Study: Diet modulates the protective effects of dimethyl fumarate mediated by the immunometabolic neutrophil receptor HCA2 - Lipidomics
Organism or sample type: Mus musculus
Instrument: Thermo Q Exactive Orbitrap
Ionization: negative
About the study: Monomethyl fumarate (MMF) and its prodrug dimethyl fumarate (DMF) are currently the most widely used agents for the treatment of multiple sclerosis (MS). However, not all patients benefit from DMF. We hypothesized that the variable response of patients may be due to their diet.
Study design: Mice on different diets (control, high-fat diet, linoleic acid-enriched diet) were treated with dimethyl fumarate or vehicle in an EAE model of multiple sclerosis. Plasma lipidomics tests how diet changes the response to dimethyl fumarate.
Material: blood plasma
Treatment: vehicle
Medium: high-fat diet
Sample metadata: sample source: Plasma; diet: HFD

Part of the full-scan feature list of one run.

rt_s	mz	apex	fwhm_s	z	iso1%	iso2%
74	1255.6619	4.4e5	14	1	65	48
74	482.7903	3.7e5	8	-	-	-
74	498.7642	3.5e5	8	-	-	-
74	556.7233	3.5e5	8	-	-	-
74	574.7839	3.3e5	5	-	-	-
74	1445.6982	3.0e5	10	-	-	-
74	584.8120	2.9e5	7	-	-	-
74	526.8530	2.2e5	7	-	-	-
74	1580.7773	2.0e5	8	-	-	-
74	1784.9755	1.9e5	10	1	83	-
74	652.7996	1.8e5	7	-	-	-
74	638.8243	1.7e5	7	-	-	-
74	1725.7839	1.4e5	10	-	-	-
74	1591.7077	1.4e5	8	-	-	-
74	1448.6990	1.3e5	10	-	-	-
74	1313.6203	1.3e5	10	-	-	-
74	1492.7273	1.2e5	10	-	-	-
74	1536.7554	1.2e5	12	-	-	-
76	488.7361	3.9e5	8	-	-	-
76	1211.6381	3.7e5	13	1	59	-
76	462.7333	2.8e5	8	-	-	-
76	270.7969	2.7e5	9	-	-	-
76	1123.5858	2.6e5	10	-	-	-
76	546.6951	2.3e5	8	-	-	-
76	333.0067	2.3e5	12	-	-	-
76	478.7071	2.1e5	8	-	-	-
76	490.7334	2.1e5	8	-	-	-
76	486.7389	2.0e5	8	-	-	-
76	1358.6474	2.0e5	10	1	68	-
76	464.7301	1.8e5	8	-	-	-
76	359.1183	1.7e5	9	-	-	-
76	486.9199	1.5e5	7	-	-	-
76	1723.7818	1.5e5	8	-	-	-
78	810.3961	7.7e5	9	-	-	-
78	578.5614	6.4e5	9	-	-	-
78	518.6056	5.8e5	9	-	-	-
78	444.6729	5.1e5	9	-	-	-
78	458.6502	5.1e5	9	-	-	-
78	502.6319	5.0e5	8	-	-	-
78	460.6471	4.8e5	9	-	-	-
78	516.6086	4.8e5	9	-	-	-
78	520.6029	4.2e5	9	-	-	-
78	268.7999	3.8e5	9	-	-	-
78	395.0953	3.6e5	14	-	-	-
78	476.6209	3.2e5	9	-	-	-
78	1167.6124	2.6e5	13	-	-	-
78	343.0098	2.1e5	9	-	-	-
78	256.1086	1.6e5	16	-	-	-
78	315.1168	1.4e5	10	-	-	-
78	1668.8304	1.3e5	10	-	-	-
81	328.0817	1.1e5	14	-	-	-
83	334.0901	2.3e5	10	-	-	-
83	277.0729	2.3e5	8	-	-	-
83	418.9991	2.3e5	14	-	-	-
83	428.1106	2.2e5	10	-	-	-
83	512.2679	1.4e5	14	-	-	-
86	335.0468	7.6e5	10	1	14	-
86	357.0287	4.8e5	18	-	-	-
86	281.1389	3.0e5	10	-	-	-
86	351.0210	2.8e5	11	-	-	-
86	393.2538	2.3e5	10	-	-	-
86	352.9961	2.0e5	10	-	-	-
86	366.9852	1.7e5	15	-	-	-
86	269.0753	1.1e5	11	-	-	-
86	434.9731	1.0e5	11	-	-	-
89	283.1548	4.4e5	18	1	11	-
89	496.2734	2.1e5	11	-	-	-
89	348.9991	1.9e5	18	-	-	-
89	363.2178	1.7e5	9	-	-	-
89	368.9842	1.2e5	13	-	-	-
89	333.0228	9.4e4	13	-	-	-
89	354.9937	7.7e4	11	-	-	-
89	283.0244	7.5e4	13	-	-	-
89	698.9113	5.2e4	27	-	-	-
91	439.2464	6.9e5	10	1	19	31
91	449.2755	5.0e5	13	-	-	-
91	347.0027	4.5e5	22	-	-	-
91	359.1895	3.1e5	10	-	-	-
91	331.1914	2.1e5	10	-	-	-
91	273.0724	1.7e5	18	-	-	-
91	345.2069	1.0e5	10	-	-	-
91	643.1049	1.0e5	22	-	-	-
91	674.0337	9.9e4	13	-	-	-
91	621.1214	6.8e4	17	-	-	-
91	301.0080	4.6e4	40	-	-	-
95	407.2801	6.6e5	13	1	26	-
95	556.3253	3.0e5	7	-	-	-
95	315.1270	2.4e5	10	-	-	-
95	403.2699	1.4e5	13	-	-	-
95	725.0242	1.3e5	17	-	-	-
95	427.1693	1.1e5	13	-	-	-
95	703.0383	1.1e5	32	-	-	-
95	747.0086	1.1e5	17	-	-	-
95	453.2860	9.1e4	10	-	-	-
95	397.2205	6.3e4	13	-	-	-
95	580.3259	5.7e4	17	-	-	-
96	267.1599	7.6e5	16	1	21	-
96	497.1672	4.5e5	16	1	25	-
96	341.9993	3.8e5	44	-	-	-
96	365.0232	3.5e5	13	-	-	-
96	309.0404	2.9e5	10	-	-	-
96	419.0786	2.3e5	10	-	-	-
96	687.0700	1.7e5	17	-	-	-
96	665.0877	1.6e5	24	-	-	-
96	401.2543	1.3e5	13	-	-	-
96	671.1026	1.3e5	13	-	-	-
96	709.0526	1.2e5	20	-	-	-
96	681.0566	1.2e5	17	-	-	-
96	327.2177	1.2e5	16	-	-	-
96	649.1203	1.1e5	24	-	-	-
96	753.0226	1.0e5	10	-	-	-
96	627.1388	7.7e4	19	-	-	-
96	680.0501	7.3e4	39	-	-	-
96	605.1568	6.8e4	17	-	-	-
96	715.0668	6.4e4	10	-	-	-
96	358.1692	6.3e4	13	-	-	-
96	309.2069	6.2e4	17	-	-	-
96	325.2019	5.0e4	17	-	-	-
99	300.0048	3.6e5	44	-	-	-
99	367.0203	1.6e5	10	-	-	-
99	405.2643	1.3e5	10	-	-	-
99	693.0843	1.1e5	10	-	-	-
99	637.1099	8.4e4	9	-	-	-
99	718.0029	7.1e4	30	-	-	-
99	696.0197	5.9e4	23	-	-	-
99	252.1603	5.3e4	8	-	-	-
99	1032.0783	5.1e4	16	-	-	-
99	353.0099	4.7e4	26	-	-	-
102	395.2435	4.0e5	12	1	18	-
102	313.2383	3.8e5	24	1	24	-
102	293.1756	2.1e5	15	-	-	-
102	431.2201	1.7e5	12	-	-	-
102	761.3546	1.4e5	12	-	-	-
102	309.1706	9.2e4	14	-	-	-
102	346.0556	9.0e4	30	-	-	-
102	327.1810	5.7e4	10	-	-	-
102	351.2173	5.5e4	21	-	-	-
102	255.1601	4.4e4	12	-	-	-
104	420.2180	2.9e5	14	1	26	-
104	311.2227	2.6e5	25	1	17	-
104	457.2131	6.8e4	9	-	-	-
104	491.3380	6.7e4	17	-	-	-
104	295.1548	5.9e4	12	-	-	-
104	459.2101	3.8e4	9	-	-	-
104	673.4547	3.4e4	9	-	-	-
104	313.2023	3.4e4	14	-	-	-
105	257.1759	2.1e5	12	1	16	-
105	341.1968	1.5e5	11	-	-	-
105	349.2380	8.6e4	9	-	-	-
105	267.1138	7.8e4	9	-	-	-
105	269.1757	7.5e4	10	-	-	-
105	263.1651	6.1e4	16	-	-	-
105	387.2751	5.2e4	19	-	-	-
105	319.1912	5.0e4	9	-	-	-
105	775.4863	4.2e4	16	-	-	-
108	348.2331	8.1e4	14	-	-	-
108	484.2680	6.5e4	10	-	-	-
108	634.1529	5.2e4	10	-	-	-
108	604.3264	4.9e4	22	-	-	-
108	590.1626	4.9e4	10	1	37	-
109	281.1757	1.9e5	14	1	19	-
109	355.2127	5.9e4	14	-	-	-
109	720.1553	3.9e4	10	-	-	-
109	691.1393	3.7e4	10	-	-	-
109	731.1109	3.4e4	8	-	-	-
111	316.0447	8.3e4	43	-	-	-
111	693.1366	4.4e4	11	-	-	-
111	445.2961	4.2e4	14	-	-	-
111	356.1903	4.1e4	10	-	-	-
111	343.0626	3.9e4	14	-	-	-
114	403.0658	8.0e4	12	-	-	-
114	685.2885	5.0e4	14	-	-	-
114	499.2848	4.6e4	9	-	-	-
115	534.2841	5.5e4	11	1	35	-
115	687.3184	3.5e4	12	-	-	-
115	414.2321	3.4e4	8	-	-	-
117	283.1915	4.5e5	12	1	17	-
117	375.2541	1.8e5	11	1	24	-
117	295.1913	1.6e5	12	1	21	-
117	277.1808	1.4e5	11	1	20	-
117	655.4436	6.7e4	27	1	37	-
117	413.1908	4.6e4	10	-	-	-
117	740.9915	3.8e4	30	-	-	-
117	307.1914	3.7e4	20	-	-	-
117	305.1737	3.6e4	14	-	-	-
117	425.2682	3.4e4	10	-	-	-
118	315.0414	6.8e5	61	-	-	-
118	279.2329	7.3e4	9	-	-	-
118	350.1256	5.1e4	11	-	-	-
118	702.0329	4.6e4	36	-	-	-
118	785.1402	4.0e4	14	-	-	-
118	275.1653	3.4e4	11	-	-	-
120	297.1529	4.6e5	12	1	21	8
120	710.9798	7.0e4	43	1	47	-
120	377.1616	4.8e4	14	-	-	-
120	688.9983	4.5e4	26	-	-	-
120	343.2127	3.7e4	12	-	-	-
122	321.2071	4.0e4	16	-	-	-
123	309.2071	1.1e5	17	1	20	-
123	445.2575	5.3e4	12	-	-	-
125	485.0690	1.3e5	12	1	26	-
125	357.2284	5.5e4	12	-	-	-
131	610.3158	7.3e4	14	1	47	-
131	550.2947	6.5e4	9	-	-	-
131	586.3152	6.3e4	17	-	-	-
132	309.1742	4.8e5	11	1	16	-
132	315.2539	3.2e5	10	1	21	-
132	326.1876	2.1e5	16	-	-	-
132	285.2070	1.4e5	13	1	18	-
132	327.1798	4.3e4	17	-	-	-
134	536.2996	2.1e5	20	1	27	-
134	762.5103	5.7e4	11	-	-	-
134	751.4775	4.5e4	11	-	-	-
134	393.1715	3.9e4	10	-	-	-
137	630.3031	1.5e5	8	-	-	-
137	277.2170	8.8e4	10	-	-	-
137	420.2427	5.6e4	9	-	-	-
139	452.2782	5.1e5	14	1	32	-
139	311.2223	1.6e5	14	-	-	-
139	344.0045	1.3e5	18	-	-	-
139	580.2869	1.2e5	10	-	-	-
139	687.2766	1.2e5	8	-	-	-
139	606.3414	9.2e4	10	-	-	-
139	295.2277	7.9e4	10	-	-	-
139	550.3150	6.3e4	8	-	-	-
142	353.2000	4.9e5	12	-	-	-
144	656.3564	4.2e5	12	-	-	-
144	680.3184	3.4e5	12	-	-	-
146	327.2324	6.5e5	12	-	-	-
167	579.3894	2.4e5	11	-	-	-
169	552.3296	6.4e5	11	-	-	-
169	315.0409	3.1e5	14	-	-	-
169	1134.6814	2.8e5	11	-	-	-
175	1177.6656	8.1e5	11	1	58	-
175	329.2478	7.0e5	17	1	32	-
175	305.2482	3.9e5	11	-	-	-
177	682.3331	6.1e5	11	1	28	-
177	676.3051	4.5e5	11	-	-	-
177	291.0830	1.3e5	14	-	-	-
180	1171.6367	7.3e5	20	-	-	-
198	2147.3014	4.0e5	17	-	-	-
201	544.3458	7.4e5	11	-	-	-
201	2102.2727	5.1e5	11	1	89	-
201	702.3198	5.0e5	11	-	-	-
204	2014.2205	7.5e5	20	1	94	69
204	2058.2433	5.0e5	14	1	124	68
204	378.2405	2.4e5	26	-	-	-
204	546.2807	2.0e5	8	-	-	-
204	1075.6871	1.4e5	8	-	-	-
204	565.3338	1.2e5	23	-	-	-
207	524.3349	5.7e5	14	-	-	-
207	1769.0820	1.3e5	8	-	-	-
207	1681.0283	1.1e5	11	-	-	-
207	728.3360	7.3e4	17	-	-	-
209	653.4052	4.9e5	11	1	45	-
209	464.3135	4.7e5	14	1	35	-
209	307.2634	1.6e5	17	-	-	-
209	496.3041	1.5e5	11	-	-	-
209	660.3488	1.4e5	11	-	-	-
209	701.4258	1.2e5	11	-	-	-
209	1951.1361	1.1e5	14	-	-	-
209	347.2947	3.9e4	14	-	-	-
209	316.0444	3.5e4	17	-	-	-
212	642.3772	1.9e5	17	-	-	-
212	582.3561	1.4e5	11	-	-	-
212	1862.0746	1.1e5	11	-	-	-
212	1818.0556	9.4e4	14	-	-	-
212	391.2849	7.7e4	22	-	-	-
212	1774.0298	7.6e4	14	1	91	-
212	378.1531	4.4e4	17	-	-	-
215	594.3389	1.3e5	12	-	-	-
215	1730.0033	8.5e4	14	-	-	-
215	300.0045	8.0e4	28	-	-	-
215	676.1620	8.0e4	23	-	-	-
215	505.3128	6.3e4	20	-	-	-
218	436.2827	8.0e5	12	1	21	-
218	1617.9895	7.9e5	17	1	85	40
218	1573.9647	5.5e5	17	1	84	48
218	622.3337	3.6e5	12	1	25	-
218	690.3212	2.4e5	12	-	-	-
218	413.3057	1.5e5	12	-	-	-
218	269.2482	1.4e5	17	-	-	-
218	658.1728	1.1e5	17	1	48	-
218	598.3726	9.7e4	12	-	-	-
218	758.3083	8.5e4	15	-	-	-
218	1049.6775	4.2e4	14	-	-	-
218	732.1324	4.2e4	11	-	-	-
218	1290.3922	3.5e4	11	-	-	-
221	602.1622	6.4e5	20	1	38	-
221	1529.9390	3.8e5	17	1	90	43
221	1229.3307	3.3e5	17	1	84	40
221	682.1495	2.9e5	20	1	36	-
221	1485.9140	2.4e5	17	1	98	30
221	750.1369	2.3e5	17	1	31	-
221	674.1841	1.5e5	20	1	57	-
221	818.1247	7.3e4	11	-	-	-
221	826.2958	6.0e4	14	-	-	-
221	585.1588	5.3e4	14	-	-	-
221	1227.3340	5.3e4	11	-	-	-
221	586.1658	5.0e4	15	-	-	-
221	540.1615	5.0e4	15	-	-	-
221	1245.3273	3.4e4	11	-	-	-
224	580.3623	3.6e5	14	1	30	-
224	462.2990	2.7e5	14	-	-	-
224	520.3407	2.2e5	11	1	27	-
224	1441.8879	1.8e5	11	1	61	27
224	466.2938	1.4e5	11	-	-	-
224	674.2192	1.3e5	17	1	40	-
224	325.1837	1.1e5	31	-	-	-
224	618.3773	1.0e5	14	-	-	-
224	1397.8605	9.5e4	17	-	-	-
224	672.1210	4.7e4	11	-	-	-
224	547.9569	4.2e4	11	-	-	-
224	600.1669	3.4e4	11	-	-	-
227	557.1082	5.3e5	11	1	32	-
227	485.0687	4.6e5	11	-	-	-
227	568.1775	6.1e4	14	1	45	-
230	1137.5263	3.0e5	11	-	-	-
230	424.2854	1.9e5	17	-	-	-
230	439.2847	8.3e4	8	-	-	-
230	489.3580	7.8e4	23	-	-	-
232	393.3006	2.6e5	8	-	-	-
232	1271.7252	2.1e5	23	-	-	-
232	694.4289	2.0e5	8	-	-	-
232	361.1629	2.0e5	11	-	-	-
232	626.3206	1.8e5	8	-	-	-
232	535.4000	1.5e5	11	-	-	-
232	419.3164	1.3e5	11	-	-	-
232	373.3105	1.2e5	8	-	-	-
232	339.1994	9.6e4	31	-	-	-
232	1863.0687	8.9e4	14	-	-	-
232	417.3007	7.2e4	11	-	-	-
235	405.1891	2.1e5	23	-	-	-
238	2342.3990	5.2e5	15	1	85	-
238	1727.0987	3.8e5	18	-	-	-
238	1241.7147	2.7e5	20	-	-	-
238	1673.0431	2.1e5	15	-	-	-
238	652.3229	2.0e5	18	-	-	-
240	1135.7494	7.7e5	12	1	49	-
240	2799.7679	6.8e5	12	1	70	-
240	1105.7396	6.2e5	12	1	69	-
240	509.2879	5.5e5	12	-	-	-
240	1082.7003	5.0e5	12	1	47	-
240	1081.6966	4.6e5	20	-	-	-
240	1203.7373	4.0e5	20	-	-	-
240	1108.7146	3.1e5	15	-	-	-
240	1173.7251	3.0e5	18	-	-	-
240	293.1756	2.7e5	25	-	-	-
244	568.3983	5.8e5	20	-	-	-
244	1061.6784	5.0e5	15	-	-	-
244	1149.6828	4.3e5	20	-	-	-
244	1819.0486	4.2e5	28	1	126	66
244	1390.7227	2.8e5	20	-	-	-
244	1175.6872	2.7e5	18	-	-	-
244	2411.3900	2.5e5	20	-	-	-
244	1151.6828	2.3e5	18	-	-	-
244	1185.7286	2.2e5	15	-	-	-
244	867.3600	2.2e5	25	-	-	-
244	816.5389	1.6e5	25	-	-	-
244	585.3508	1.6e5	23	-	-	-
244	309.2792	1.3e5	18	-	-	-
247	1071.6599	6.4e5	17	1	56	-
247	1296.6889	6.2e5	23	-	-	-
247	548.2961	5.3e5	17	-	-	-
247	1139.6477	3.9e5	17	-	-	-
250	772.3243	6.5e5	29	-	-	-
250	379.1577	3.3e5	7	-	-	-
250	840.3129	3.2e5	10	-	-	-
250	361.1632	2.4e5	9	-	-	-
250	315.0413	2.2e5	10	-	-	-
250	279.2326	2.1e5	7	-	-	-
250	347.2201	1.8e5	7	-	-	-
250	694.3083	1.4e5	9	-	-	-
250	1285.6599	1.1e5	7	-	-	-
250	339.1997	8.9e4	12	-	-	-
252	825.1087	4.0e5	8	1	50	25
252	908.2996	2.9e5	10	-	-	-
252	976.2877	1.6e5	10	-	-	-
252	1044.2763	1.2e5	9	1	29	-
252	620.3932	8.9e4	10	-	-	-
252	797.1135	7.0e4	8	-	-	-
252	884.3390	6.6e4	9	-	-	-
252	990.3048	5.8e4	21	-	-	-
252	957.3293	5.3e4	6	-	-	-
252	1025.3180	5.0e4	8	-	-	-
252	409.3119	4.4e4	9	-	-	-
252	721.3278	4.2e4	8	-	-	-
252	602.1630	3.7e4	19	-	-	-
254	441.2033	2.6e5	8	-	-	-
254	754.0758	4.3e4	7	1	40	-
254	1088.3019	4.0e4	7	-	-	-
254	1180.2510	3.7e4	7	-	-	-
254	842.0990	3.7e4	7	-	-	-
256	655.1607	1.1e5	7	-	-	-
256	443.3151	6.7e4	12	-	-	-
256	313.0788	4.5e4	9	-	-	-
258	583.2576	6.6e5	8	1	37	8
258	605.2399	2.3e5	8	1	37	10
258	627.2215	1.2e5	8	1	46	-
258	467.3149	9.3e4	15	1	34	-
